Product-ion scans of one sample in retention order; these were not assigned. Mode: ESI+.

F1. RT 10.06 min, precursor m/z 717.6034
717.6006 [100] 602.5238 [3] 601.5204 [7] 580.5316 [6] 579.5403 [10] 578.5182 [4] 577.5114 [6] 575.5049 [7] 461.3611 [5] 440.3854 [5] 439.3771 [12] 433.3294 [5] 412.3463 [4] 411.3467 [6] 239.2367 [4] 185.0787 [3] 184.0749 [22] 111.1175 [2]

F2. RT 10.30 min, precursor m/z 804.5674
795.5457 [10] 751.5239 [38] 679.4588 [12] 660.6026 [19] 659.6044 [11] 627.5289 [36] 621.4230 [12] 605.5457 [25] 563.3757 [12] 505.3369 [15] 447.2885 [15] 389.2543 [19] 233.1739 [11] 184.0739 [100] 175.1327 [16] 146.9809 [63] 117.0908 [12] 115.0772 [10]

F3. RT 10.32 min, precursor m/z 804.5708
795.5416 [10] 751.5201 [34] 679.4589 [10] 660.6022 [15] 659.5973 [10] 627.5349 [33] 621.4163 [11] 605.5499 [19] 563.3770 [11] 505.3333 [20] 447.2954 [17] 389.2505 [14] 331.2126 [10] 184.0738 [100] 175.1339 [11] 157.1040 [10] 146.9811 [49] 115.0774 [10]

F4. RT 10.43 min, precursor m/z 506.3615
506.3639 [54] 504.5184 [100] 503.2912 [49]

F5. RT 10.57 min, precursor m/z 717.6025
717.6005 [100] 601.5078 [5] 580.5419 [4] 579.5314 [9] 577.5125 [11] 461.3586 [7] 439.3769 [10] 433.3369 [5] 412.3530 [5] 411.3527 [7] 239.2321 [4] 184.0740 [8]

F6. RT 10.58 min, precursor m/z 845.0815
845.0811 [100] 843.5712 [11] 843.5029 [6] 842.7051 [2] 841.6779 [4] 795.5361 [4] 737.5006 [3] 679.4807 [3] 679.4401 [3] 621.4240 [3] 563.3628 [3] 506.3376 [2] 505.3427 [3] 447.2985 [3] 389.2561 [5] 184.0748 [4] 157.1067 [2] 117.0924 [3]

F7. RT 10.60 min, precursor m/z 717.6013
717.5992 [100] 601.5182 [7] 579.5383 [6] 578.5160 [8] 577.5246 [6] 461.3593 [5] 440.3763 [4] 439.3775 [12] 433.3321 [8] 411.3450 [10] 267.2628 [3] 184.0730 [5]

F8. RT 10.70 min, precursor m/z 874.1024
874.1036 [100] 872.5869 [11] 871.5672 [7] 853.5969 [3] 737.4934 [6] 679.4630 [5] 622.4201 [3] 621.4106 [4] 593.2767 [4] 592.2755 [3] 563.3729 [5] 505.3388 [5] 447.2936 [4] 389.2492 [5] 186.1242 [4] 175.1323 [3] 157.1224 [6] 157.1024 [3]

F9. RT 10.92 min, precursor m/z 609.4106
609.4120 [100] 467.3230 [5] 282.2784 [4]

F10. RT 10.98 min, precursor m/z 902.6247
902.6227 [100] 900.1469 [2] 853.5823 [2] 795.5444 [4] 737.4990 [3] 680.4539 [2] 679.4544 [3] 621.4195 [4] 563.3764 [4] 505.3341 [3] 447.2961 [2] 389.2550 [5] 244.1684 [2] 186.1219 [2] 175.1320 [2] 157.1207 [2] 157.1035 [2] 117.0916 [3]

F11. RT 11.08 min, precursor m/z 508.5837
508.5797 [100] 506.5641 [6] 506.3697 [3]

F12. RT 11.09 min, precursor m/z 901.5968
901.5958 [100] 899.6196 [6] 899.1221 [5] 878.5776 [2] 823.5421 [3] 765.4933 [4] 708.4540 [2] 707.4556 [5] 650.4151 [4] 649.4005 [3] 592.3806 [3] 591.3659 [6] 533.3335 [5] 475.2870 [5] 417.2416 [2] 359.2073 [3] 200.1219 [3] 87.0425 [3]

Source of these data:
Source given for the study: food metagenome
Acquired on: maXis
Study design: Untargeted LC-MS/MS metabolomics of a plate of diverse complex food samples from the Global FoodOmics project. Each run is a different food item extracted with ethanol; no treatment comparison is designed.
Preparation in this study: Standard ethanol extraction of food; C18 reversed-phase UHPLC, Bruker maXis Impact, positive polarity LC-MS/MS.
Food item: Greens with beets
Extract: ethanol
Method: C18 RP-UHPLC, positive polarity, maXis Impact
Material: food
Title: GFOP - Food - Plate9 complex
